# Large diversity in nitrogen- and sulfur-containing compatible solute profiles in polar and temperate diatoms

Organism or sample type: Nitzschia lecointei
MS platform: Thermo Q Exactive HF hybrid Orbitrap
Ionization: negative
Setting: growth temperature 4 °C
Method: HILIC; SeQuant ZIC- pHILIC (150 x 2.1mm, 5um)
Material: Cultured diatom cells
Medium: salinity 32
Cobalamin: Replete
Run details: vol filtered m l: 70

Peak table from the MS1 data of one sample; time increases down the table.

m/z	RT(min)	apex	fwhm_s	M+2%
82.029	8.18	3.1e5	8	-
105.045	8.18	2.5e5	14	-
157.051	8.18	2.4e5	10	-
133.051	8.18	2.3e5	9	-
124.051	8.18	2.3e5	12	-
99.019	8.18	2.1e5	9	-
147.067	8.18	2.0e5	7	-
111.055	8.18	2.0e5	12	-
159.067	8.18	1.9e5	12	-
164.034	8.18	1.9e5	20	-
177.077	8.18	1.4e5	11	-
138.066	8.18	1.4e5	15	-
173.082	8.18	1.4e5	14	-
93.008	8.18	1.4e5	8	-
114.019	8.18	1.3e5	23	-
152.986	8.18	1.2e5	20	-
111.019	8.18	1.0e5	9	-
141.001	8.18	8.1e4	15	-
148.051	8.19	2.7e5	14	-
61.036	8.19	2.0e5	17	-
188.092	8.19	1.9e5	14	-
514.127	8.19	1.2e5	12	-
227.478	8.21	1.2e5	7	-
107.043	8.22	3.2e5	14	-
122.035	8.22	2.6e5	12	-
95.024	8.22	1.6e5	21	-
189.078	8.22	1.2e5	17	-
125.035	8.22	1.1e5	7	-
115.075	8.22	1.0e5	15	-
172.062	8.22	9.2e4	11	-
121.040	8.22	7.4e4	11	-
60.967	8.24	6.9e5	9	-
60.869	8.24	4.9e5	14	-
256.094	8.24	2.5e5	16	-
170.833	8.24	2.1e5	11	-
154.505	8.24	1.7e5	15	-
369.065	8.24	1.4e5	10	-
154.899	8.24	1.4e5	10	-
61.017	8.25	6.7e5	4	-
61.027	8.25	2.2e5	23	-
